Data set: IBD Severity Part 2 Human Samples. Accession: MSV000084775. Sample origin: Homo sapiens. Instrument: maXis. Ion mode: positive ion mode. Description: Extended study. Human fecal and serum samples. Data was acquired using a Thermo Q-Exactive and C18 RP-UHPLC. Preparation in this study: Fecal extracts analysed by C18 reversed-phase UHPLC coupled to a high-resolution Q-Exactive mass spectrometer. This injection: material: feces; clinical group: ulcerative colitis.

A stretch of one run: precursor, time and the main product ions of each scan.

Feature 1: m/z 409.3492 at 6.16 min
# ProductMz | Rel. Int.
84.0813 | 100
130.0867 | 34
147.1116 | 11
85.0838 | 10
81.0701 | 10
95.0857 | 7
148.1150 | 4
112.0765 | 4
121.1001 | 4
346.3087 | 3

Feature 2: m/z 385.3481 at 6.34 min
# ProductMz | Rel. Int.
84.0811 | 100
130.0877 | 26
147.1136 | 12
95.0841 | 10
85.0858 | 8
213.1624 | 6
131.0866 | 6
85.1003 | 6
112.0760 | 5
269.1075 | 5

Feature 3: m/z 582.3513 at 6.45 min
# ProductMz | Rel. Int.
162.0548 | 100
208.0611 | 65
190.0503 | 41
357.2777 | 16
329.1997 | 14
146.0574 | 13
191.0548 | 13
163.0575 | 13
580.2885 | 8
209.0675 | 8

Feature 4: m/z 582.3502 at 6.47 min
# ProductMz | Rel. Int.
208.0602 | 100
162.0567 | 98
104.1072 | 62
190.0490 | 57
209.0625 | 23
357.2787 | 22
478.2592 | 17
459.2516 | 13
467.2115 | 10
163.0640 | 9

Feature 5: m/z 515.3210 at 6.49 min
# ProductMz | Rel. Int.
459.2488 | 100
104.1071 | 63
515.3140 | 19
460.2502 | 16
313.2740 | 9
478.3271 | 9
86.0964 | 7
146.9827 | 6
485.7780 | 5
486.2798 | 4

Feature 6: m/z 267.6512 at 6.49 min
# ProductMz | Rel. Int.
184.0734 | 100
104.1073 | 54
112.9911 | 40
125.0009 | 21
180.9576 | 21
162.9481 | 20
198.9688 | 18
139.0306 | 14
149.0130 | 13
86.0975 | 12

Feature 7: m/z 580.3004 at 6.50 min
# ProductMz | Rel. Int.
104.1074 | 100
162.0554 | 86
208.0605 | 50
190.0491 | 46
478.2582 | 35
534.2863 | 23
580.2931 | 19
460.2447 | 18
431.1841 | 16
459.2527 | 15

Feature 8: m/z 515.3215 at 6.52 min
# ProductMz | Rel. Int.
459.2481 | 100
104.1072 | 48
460.2531 | 15
313.2748 | 8
515.3162 | 8
146.9819 | 5
478.3307 | 5
105.1121 | 3
86.0977 | 3
314.2806 | 3

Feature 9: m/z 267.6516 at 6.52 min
# ProductMz | Rel. Int.
184.0731 | 100
104.1075 | 53
112.9911 | 46
162.9461 | 36
154.9426 | 30
131.0026 | 30
198.9670 | 26
86.0966 | 25
216.9794 | 24
180.9559 | 21

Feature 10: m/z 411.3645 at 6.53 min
# ProductMz | Rel. Int.
84.0805 | 100
130.0863 | 39
83.0851 | 7
85.0854 | 6
95.0864 | 5
91.0549 | 5
109.1017 | 5
147.1136 | 4
129.1008 | 4
320.2558 | 3

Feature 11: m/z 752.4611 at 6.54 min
# ProductMz | Rel. Int.
308.0906 | 100
309.0947 | 13
179.0502 | 12
165.0913 | 10
427.3570 | 8
104.1076 | 7
381.1524 | 6
516.8141 | 5
684.0494 | 5

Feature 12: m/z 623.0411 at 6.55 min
# ProductMz | Rel. Int.
540.0071 | 100
477.9897 | 42
558.0172 | 30
455.9898 | 23
475.9935 | 21
393.9685 | 16
413.9770 | 15
541.0127 | 13
415.9764 | 12
351.9599 | 9

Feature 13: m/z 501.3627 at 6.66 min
# ProductMz | Rel. Int.
445.2696 | 100
104.1067 | 83
499.3836 | 34
443.2520 | 34
446.2722 | 19
185.0791 | 18
499.3285 | 14
146.9864 | 14

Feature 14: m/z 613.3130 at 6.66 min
# ProductMz | Rel. Int.
313.1545 | 100
202.0830 | 21
314.1593 | 20
311.1363 | 17
611.2826 | 17
315.1685 | 9
104.1057 | 8
325.1544 | 7
192.0678 | 6
321.1315 | 6

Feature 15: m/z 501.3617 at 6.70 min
# ProductMz | Rel. Int.
501.3593 | 100
499.3742 | 27
445.2707 | 20
443.2491 | 14
104.1093 | 9
107.0856 | 8
165.0898 | 6
312.9169 | 6
395.2169 | 6
431.2544 | 6

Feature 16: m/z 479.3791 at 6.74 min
# ProductMz | Rel. Int.
165.0912 | 100
104.1074 | 56
184.0714 | 53
125.0011 | 28
191.1068 | 23
205.1223 | 19
231.1366 | 18
95.0852 | 16
189.0872 | 15
86.0960 | 14

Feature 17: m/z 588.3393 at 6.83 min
# ProductMz | Rel. Int.
301.1548 | 100
180.1020 | 33
303.1708 | 15
302.1581 | 13
214.0473 | 13
466.2325 | 11
299.1432 | 2

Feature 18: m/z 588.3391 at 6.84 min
# ProductMz | Rel. Int.
301.1554 | 100
180.1025 | 36
303.1707 | 26
214.0485 | 13
302.1589 | 12
466.2334 | 8
181.1068 | 4
299.1389 | 4
215.0503 | 3
273.1618 | 3

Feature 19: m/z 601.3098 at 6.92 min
# ProductMz | Rel. Int.
313.1549 | 100
314.1593 | 25
415.2470 | 15
359.2945 | 12
433.2573 | 11
397.2448 | 5
333.1875 | 5
360.3042 | 5
451.2754 | 5
416.2536 | 5

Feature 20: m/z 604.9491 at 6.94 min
# ProductMz | Rel. Int.
359.2944 | 100
360.3004 | 23
433.2631 | 18
357.2789 | 15
415.2538 | 13
83.0865 | 9
341.2885 | 8
249.1897 | 7
195.1380 | 6
313.1569 | 6

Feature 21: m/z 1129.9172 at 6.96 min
# ProductMz | Rel. Int.
359.2952 | 100
360.2986 | 32
753.6034 | 10
341.2841 | 9
735.5878 | 7
754.6081 | 4
736.5955 | 3
361.3033 | 3
717.5818 | 3

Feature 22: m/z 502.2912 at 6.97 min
# ProductMz | Rel. Int.
451.2727 | 100
433.2641 | 90
415.2512 | 61
452.2790 | 32
397.2422 | 25
416.2536 | 19
434.2677 | 17
499.3763 | 15
500.3831 | 12
398.2430 | 8

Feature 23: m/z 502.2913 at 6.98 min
# ProductMz | Rel. Int.
451.2729 | 100
433.2635 | 77
415.2523 | 51
397.2417 | 34
452.2780 | 22
434.2665 | 21
500.3782 | 14
499.3776 | 14
416.2585 | 12
398.2471 | 9

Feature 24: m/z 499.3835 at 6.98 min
# ProductMz | Rel. Int.
451.2733 | 100
433.2623 | 69
415.2547 | 43
124.0392 | 23
452.2755 | 18
434.2657 | 17
397.2423 | 15
497.3765 | 6
184.0743 | 5
453.2817 | 4

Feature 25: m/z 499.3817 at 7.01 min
# ProductMz | Rel. Int.
451.2735 | 100
433.2634 | 82
415.2509 | 62
397.2444 | 38
124.0391 | 38
452.2748 | 18
184.0713 | 13
497.3625 | 10
434.2648 | 9
398.2537 | 6

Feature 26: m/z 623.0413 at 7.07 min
# ProductMz | Rel. Int.
540.0067 | 100
477.9904 | 40
558.0157 | 28
475.9937 | 20
455.9866 | 20
393.9723 | 14
351.9586 | 10
415.9753 | 10
541.0060 | 9
413.9766 | 8

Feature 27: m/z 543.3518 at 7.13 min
# ProductMz | Rel. Int.
487.2776 | 100
104.1072 | 42
488.2833 | 14
541.3431 | 10
357.2749 | 4
475.2016 | 3
341.2951 | 3
373.1948 | 3
505.3077 | 3
543.3535 | 2

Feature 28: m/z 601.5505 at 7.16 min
# ProductMz | Rel. Int.
265.2532 | 100
283.2628 | 87
247.2420 | 65
266.2558 | 22
139.1123 | 21
167.1420 | 21
149.1331 | 20
284.2667 | 19
135.1172 | 19
163.1484 | 17

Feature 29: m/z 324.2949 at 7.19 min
# ProductMz | Rel. Int.
81.0703 | 100
95.0857 | 81
67.0547 | 51
79.0552 | 38
62.0606 | 33
109.1021 | 32
93.0697 | 32
91.0540 | 31
306.2795 | 24
107.0863 | 23

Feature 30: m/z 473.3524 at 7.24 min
# ProductMz | Rel. Int.
473.3456 | 100
357.2346 | 12
165.0948 | 8
339.2166 | 6
345.2365 | 6
109.1016 | 5
471.3432 | 5
107.0891 | 5

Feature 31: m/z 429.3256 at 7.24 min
# ProductMz | Rel. Int.
357.2248 | 100
339.2148 | 97
165.0888 | 55
321.2092 | 52
205.1202 | 42
166.0893 | 42
151.0791 | 37
358.2251 | 35
149.0984 | 33
189.1117 | 33

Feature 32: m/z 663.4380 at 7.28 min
# ProductMz | Rel. Int.
663.4316 | 100
605.4092 | 4
606.4290 | 4
238.1607 | 3

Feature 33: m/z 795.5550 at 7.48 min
# ProductMz | Rel. Int.
471.3389 | 100

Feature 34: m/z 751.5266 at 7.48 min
# ProductMz | Rel. Int.
751.5180 | 100
608.4365 | 7
447.7318 | 4

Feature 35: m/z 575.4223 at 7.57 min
# ProductMz | Rel. Int.
449.2624 | 100

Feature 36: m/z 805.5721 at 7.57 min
# ProductMz | Rel. Int.
687.9907 | 100

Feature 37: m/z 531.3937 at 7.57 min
# ProductMz | Rel. Int.
531.3876 | 100
447.2631 | 3
461.2547 | 3
529.3550 | 2
90.9781 | 2
218.9386 | 2

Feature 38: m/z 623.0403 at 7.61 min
# ProductMz | Rel. Int.
623.0331 | 100
540.0076 | 92
477.9878 | 34
558.0205 | 33
455.9877 | 19
393.9733 | 19
475.9919 | 19
415.9740 | 13
541.0080 | 12
331.9526 | 10

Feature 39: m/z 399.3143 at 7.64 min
# ProductMz | Rel. Int.
311.2955 | 100
217.1037 | 63
369.2405 | 41

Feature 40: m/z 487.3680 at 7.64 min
# ProductMz | Rel. Int.
337.2022 | 100
95.0842 | 72
67.0580 | 54
177.1270 | 54
158.9693 | 50

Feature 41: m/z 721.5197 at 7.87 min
# ProductMz | Rel. Int.
330.9215 | 100

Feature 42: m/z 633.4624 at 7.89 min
# ProductMz | Rel. Int.
633.4561 | 100
455.3547 | 10
631.3788 | 9
158.9615 | 5

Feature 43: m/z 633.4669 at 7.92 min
# ProductMz | Rel. Int.
631.3824 | 100
455.3488 | 63
456.3540 | 39
373.2125 | 19
305.2528 | 13
569.2804 | 12

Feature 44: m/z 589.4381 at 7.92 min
# ProductMz | Rel. Int.
589.4299 | 100
119.0856 | 5
121.0977 | 4
587.4015 | 4

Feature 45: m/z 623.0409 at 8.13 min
# ProductMz | Rel. Int.
623.0319 | 100
540.0063 | 80
477.9875 | 32
558.0120 | 27
475.9928 | 18
393.9708 | 16
455.9915 | 10
413.9786 | 9
541.0088 | 8
415.9736 | 8

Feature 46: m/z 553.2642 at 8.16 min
# ProductMz | Rel. Int.
550.6259 | 100
337.2725 | 42
551.2758 | 42
419.1801 | 30

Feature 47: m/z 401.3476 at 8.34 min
# ProductMz | Rel. Int.
137.0602 | 100
177.0896 | 16
138.0621 | 14
120.0816 | 14
109.0636 | 12
191.1070 | 9
163.0743 | 5
97.1003 | 5
121.0649 | 5
173.0918 | 5

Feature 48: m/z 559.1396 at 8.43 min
# ProductMz | Rel. Int.
559.1315 | 100
301.2094 | 4
356.0746 | 4
301.0623 | 3
225.0601 | 3
209.0308 | 2
284.0493 | 2
283.0616 | 2
227.0371 | 2
287.0049 | 2

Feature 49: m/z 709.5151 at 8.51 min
# ProductMz | Rel. Int.
80.9479 | 100
338.2607 | 81
132.9876 | 73
226.2238 | 68

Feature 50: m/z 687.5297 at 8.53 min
# ProductMz | Rel. Int.
355.2654 | 100
279.2313 | 48
309.2570 | 37
356.2650 | 26
337.2543 | 26
280.2323 | 13
215.1793 | 8
149.1336 | 7
310.2604 | 7
297.2463 | 6

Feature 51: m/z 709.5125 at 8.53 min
# ProductMz | Rel. Int.
337.2388 | 100

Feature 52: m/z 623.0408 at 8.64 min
# ProductMz | Rel. Int.
623.0317 | 100
540.0053 | 77
558.0171 | 25
477.9887 | 24
393.9679 | 17
475.9899 | 14
331.9536 | 11
455.9913 | 11
413.9819 | 10
415.9698 | 9

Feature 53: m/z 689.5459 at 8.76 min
# ProductMz | Rel. Int.
279.2311 | 100
357.2787 | 60
355.2632 | 32
280.2351 | 28
297.2442 | 22
356.2672 | 19
309.2585 | 16
358.2822 | 16
299.2563 | 14
261.2228 | 13

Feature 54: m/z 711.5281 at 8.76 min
# ProductMz | Rel. Int.
337.2392 | 100
338.2454 | 25
709.4998 | 16

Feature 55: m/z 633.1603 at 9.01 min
# ProductMz | Rel. Int.
357.0708 | 100
223.0640 | 70
225.0562 | 66
373.1000 | 64
299.0634 | 63
286.0112 | 49
224.0643 | 45
356.0711 | 45
631.3698 | 45
359.0675 | 41

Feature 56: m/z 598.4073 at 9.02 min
# ProductMz | Rel. Int.
357.0718 | 100
226.9561 | 51
285.0054 | 40

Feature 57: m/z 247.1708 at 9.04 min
# ProductMz | Rel. Int.
124.0868 | 100
83.0601 | 19
148.0878 | 13
66.0322 | 13
125.0907 | 11
149.0910 | 7
129.0510 | 6
114.9522 | 5

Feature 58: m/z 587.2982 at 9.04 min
# ProductMz | Rel. Int.
301.1554 | 100
299.1407 | 45
302.1603 | 23
300.1452 | 11
273.1642 | 3
184.8866 | 2

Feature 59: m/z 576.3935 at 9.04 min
# ProductMz | Rel. Int.
402.7317 | 100
414.7622 | 88
573.4564 | 86
573.4082 | 74
416.8719 | 71
516.4780 | 69

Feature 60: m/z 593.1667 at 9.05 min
# ProductMz | Rel. Int.
302.1588 | 100
301.1539 | 66
303.1617 | 24
355.0666 | 10
285.0109 | 9
239.0973 | 8
300.1403 | 7
80.9477 | 7
310.3070 | 6
202.9000 | 6

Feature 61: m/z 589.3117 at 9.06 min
# ProductMz | Rel. Int.
301.1556 | 100
302.1592 | 17
299.1391 | 11
300.1430 | 4
273.1597 | 2

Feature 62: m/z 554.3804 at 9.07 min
# ProductMz | Rel. Int.
551.6335 | 100
223.0634 | 60
355.0744 | 46
551.3235 | 43
552.6852 | 39
237.1068 | 36
166.0919 | 33
80.9493 | 32
552.3203 | 30

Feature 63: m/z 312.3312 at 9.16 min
# ProductMz | Rel. Int.
102.0915 | 100
88.0756 | 66
172.1697 | 37
93.0700 | 35
95.0839 | 28
74.0602 | 27
97.0668 | 24
107.0874 | 23
125.0950 | 22

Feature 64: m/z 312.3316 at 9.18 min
# ProductMz | Rel. Int.
88.0761 | 100
81.0702 | 43
184.8893 | 42
102.0936 | 40
79.0559 | 29
74.0598 | 25
83.0870 | 25
114.0894 | 25
98.1038 | 24
109.1026 | 23

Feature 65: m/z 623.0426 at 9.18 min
# ProductMz | Rel. Int.
540.0056 | 100
558.0167 | 27
477.9883 | 25
455.9866 | 17
475.9931 | 15
393.9718 | 14
415.9741 | 13
331.9537 | 12
541.0049 | 11
413.9778 | 8

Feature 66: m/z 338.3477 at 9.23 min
# ProductMz | Rel. Int.
83.0857 | 100
69.0704 | 94
97.1013 | 90
95.0857 | 80
93.0703 | 69
121.1015 | 62
81.0701 | 61
135.1174 | 57
107.0857 | 55
97.0648 | 54

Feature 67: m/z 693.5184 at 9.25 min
# ProductMz | Rel. Int.
360.3236 | 100
496.3187 | 8
90.9761 | 8

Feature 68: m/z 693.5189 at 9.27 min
# ProductMz | Rel. Int.
360.3235 | 100
395.2552 | 27
322.2442 | 21
82.9451 | 20
690.5286 | 17
319.2237 | 17
80.9505 | 15
691.4651 | 14

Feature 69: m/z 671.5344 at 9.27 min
# ProductMz | Rel. Int.
355.2626 | 100
338.3416 | 50
337.2544 | 32
309.2590 | 30
356.2678 | 27
357.2746 | 22
245.1509 | 12
310.2679 | 11
263.2419 | 10
321.3174 | 10

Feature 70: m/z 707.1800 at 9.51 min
# ProductMz | Rel. Int.
357.0721 | 100
355.0691 | 70
373.0956 | 63
287.0088 | 62
223.0641 | 59
358.0682 | 58
356.0766 | 57
283.0497 | 46
361.0238 | 43
299.0635 | 39

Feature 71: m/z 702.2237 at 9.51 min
# ProductMz | Rel. Int.
355.0706 | 100
356.0699 | 40
359.0285 | 40
371.1013 | 39
357.0680 | 24
429.0889 | 23
300.0588 | 23
299.0668 | 22
372.1002 | 19
281.0482 | 18

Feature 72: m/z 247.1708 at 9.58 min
# ProductMz | Rel. Int.
124.0867 | 100
107.0609 | 18
148.0880 | 11
66.0353 | 8
125.0911 | 8
94.9429 | 8
165.1129 | 6
229.8951 | 5

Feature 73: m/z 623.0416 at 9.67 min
# ProductMz | Rel. Int.
540.0064 | 100
477.9887 | 36
393.9720 | 24
475.9922 | 23
558.0174 | 23
455.9868 | 15
413.9775 | 14
415.9755 | 14
457.9877 | 9
541.0048 | 9

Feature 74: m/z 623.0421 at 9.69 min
# ProductMz | Rel. Int.
540.0073 | 100
477.9901 | 40
558.0156 | 32
475.9965 | 23
393.9721 | 20
455.9868 | 17
541.0096 | 15
413.9779 | 13
415.9691 | 13
457.9879 | 8

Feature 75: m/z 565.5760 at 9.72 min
# ProductMz | Rel. Int.
310.3109 | 100
282.2795 | 97
283.2808 | 32
281.2969 | 29
309.3266 | 25
299.3043 | 20
327.3395 | 18
311.3143 | 16
300.3079 | 7
563.4019 | 5

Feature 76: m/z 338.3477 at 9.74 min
# ProductMz | Rel. Int.
83.0854 | 100
69.0705 | 75
93.0697 | 64
97.1012 | 59
121.1007 | 50
95.0850 | 47
114.0916 | 34
135.1177 | 33
81.0692 | 32
97.0649 | 30

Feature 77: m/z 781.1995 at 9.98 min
# ProductMz | Rel. Int.
355.0707 | 100
357.0678 | 85
356.0712 | 81
371.1017 | 55
299.0620 | 38
373.0999 | 35
429.0893 | 33
223.0650 | 32
430.0893 | 32
360.0315 | 31

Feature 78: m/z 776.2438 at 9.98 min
# ProductMz | Rel. Int.
355.0703 | 100
371.1008 | 61
429.0884 | 34
356.0700 | 31
299.0625 | 30
223.0628 | 28
359.0303 | 25
357.0698 | 24
372.1031 | 18
373.0980 | 18

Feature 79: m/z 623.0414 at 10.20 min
# ProductMz | Rel. Int.
623.0324 | 100
540.0059 | 84
477.9888 | 38
558.0191 | 32
475.9939 | 22
393.9713 | 19
455.9909 | 17
413.9774 | 16
541.0148 | 14
331.9523 | 12

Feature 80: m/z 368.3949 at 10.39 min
# ProductMz | Rel. Int.
368.3911 | 100
284.2978 | 10
100.0751 | 8
87.0264 | 8
102.0892 | 7
131.0933 | 6
237.1062 | 6
285.2724 | 6
130.1221 | 5

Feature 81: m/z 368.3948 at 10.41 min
# ProductMz | Rel. Int.
102.0919 | 100
88.0773 | 98
83.0852 | 52
183.0678 | 47
128.1085 | 45
253.1057 | 38
284.2893 | 37

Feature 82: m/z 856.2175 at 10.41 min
# ProductMz | Rel. Int.
355.0722 | 100
357.0708 | 89
856.2068 | 70
356.0695 | 69
371.0994 | 59
373.1011 | 57
361.0266 | 43
372.1029 | 42
358.0688 | 31
299.0644 | 28

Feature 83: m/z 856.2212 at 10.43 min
# ProductMz | Rel. Int.
355.0689 | 100
356.0695 | 77
357.0674 | 74
371.0988 | 48
372.1002 | 41
373.0976 | 39
358.0669 | 34
223.0618 | 31
299.0617 | 31
359.0270 | 28

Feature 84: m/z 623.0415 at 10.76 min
# ProductMz | Rel. Int.
540.0048 | 100
477.9912 | 35
558.0173 | 31
475.9928 | 18
393.9722 | 15
455.9810 | 12
415.9733 | 12
621.4243 | 10
351.9564 | 9
413.9762 | 8

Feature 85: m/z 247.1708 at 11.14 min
# ProductMz | Rel. Int.
124.0868 | 100
148.0867 | 22
107.0593 | 21
165.1137 | 7
135.9723 | 4
125.0903 | 4
59.9296 | 4

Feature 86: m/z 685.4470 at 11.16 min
# ProductMz | Rel. Int.
519.2536 | 100
148.9809 | 77
62.9830 | 75
295.1161 | 70
226.9535 | 65
158.9646 | 62
381.1935 | 55

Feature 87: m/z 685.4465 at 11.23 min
# ProductMz | Rel. Int.
685.4357 | 100

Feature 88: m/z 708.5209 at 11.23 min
# ProductMz | Rel. Int.
607.3900 | 100
663.4536 | 92
551.3298 | 77
495.2680 | 51
664.4579 | 35
608.3950 | 33
552.3358 | 28
609.3989 | 12
496.2709 | 11
665.4568 | 9

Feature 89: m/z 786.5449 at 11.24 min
# ProductMz | Rel. Int.
124.0868 | 100
663.4550 | 52
607.3906 | 39
122.0956 | 34
551.3313 | 24
495.2652 | 17
608.4016 | 17
664.4492 | 17
226.9551 | 12
609.4011 | 10

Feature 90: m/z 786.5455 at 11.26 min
# ProductMz | Rel. Int.
124.0865 | 100
122.0964 | 39
663.4530 | 37
607.3887 | 32
551.3342 | 28
664.4525 | 19
608.3923 | 15
125.0893 | 14
495.2648 | 10
226.9514 | 9

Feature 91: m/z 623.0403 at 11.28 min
# ProductMz | Rel. Int.
540.0070 | 100
558.0181 | 38
477.9809 | 31
200.9780 | 23
393.9627 | 23
285.0136 | 19
455.9832 | 18
226.9524 | 17
123.0423 | 16
619.4279 | 15

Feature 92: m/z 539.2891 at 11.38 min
# ProductMz | Rel. Int.
282.2788 | 100
299.3044 | 32
283.2814 | 32
281.2943 | 19
537.2544 | 18
80.9496 | 11
158.9627 | 10
284.2856 | 9
537.3142 | 8
132.9868 | 8

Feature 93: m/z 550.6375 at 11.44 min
# ProductMz | Rel. Int.
548.3347 | 100
226.9511 | 92
137.0588 | 80
482.9986 | 80
253.1394 | 78
195.1003 | 74
179.0648 | 72
379.1357 | 64
249.1503 | 63
421.1918 | 63

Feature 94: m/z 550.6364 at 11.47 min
# ProductMz | Rel. Int.
550.6298 | 100
216.9179 | 8
311.1480 | 7
158.9650 | 6
226.9494 | 5
337.1546 | 5
298.3359 | 5
305.2468 | 5
347.1464 | 5
351.1830 | 5

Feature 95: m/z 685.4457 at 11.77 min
# ProductMz | Rel. Int.
685.4364 | 100
90.9766 | 3
158.9642 | 3
226.9506 | 3
237.1094 | 1
683.6344 | 1
683.4319 | 1
216.9242 | 1
315.1957 | 1
123.0403 | 1

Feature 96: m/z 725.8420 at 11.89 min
# ProductMz | Rel. Int.
685.4368 | 100
686.4391 | 37
226.9515 | 17
352.8976 | 12
687.4445 | 11
420.8878 | 8
722.4610 | 6
723.3654 | 6
663.4590 | 5
681.9803 | 5

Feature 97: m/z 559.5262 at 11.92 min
# ProductMz | Rel. Int.
559.5182 | 100
226.9519 | 61
90.9768 | 35
158.9644 | 22
216.9220 | 16
148.9811 | 6
123.0408 | 6
200.9510 | 6
237.1107 | 6
132.9857 | 5

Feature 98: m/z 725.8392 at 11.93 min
# ProductMz | Rel. Int.
685.4372 | 100
686.4447 | 22
687.4427 | 12
226.9541 | 11
352.8969 | 10
216.9249 | 8
323.1414 | 8
725.8408 | 7
398.8311 | 6
294.9360 | 5

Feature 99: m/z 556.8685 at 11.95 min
# ProductMz | Rel. Int.
226.9528 | 100
216.9236 | 49
284.9555 | 38
90.9785 | 26
218.9193 | 25
555.2792 | 24
103.0175 | 24
158.9649 | 24
555.3192 | 21
287.0902 | 20

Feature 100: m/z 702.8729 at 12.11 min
# ProductMz | Rel. Int.
226.9517 | 100
362.9265 | 21
158.9632 | 15
430.9130 | 6
498.8348 | 5
200.9471 | 4
336.9310 | 4
294.9395 | 4
90.9752 | 3
227.9572 | 3
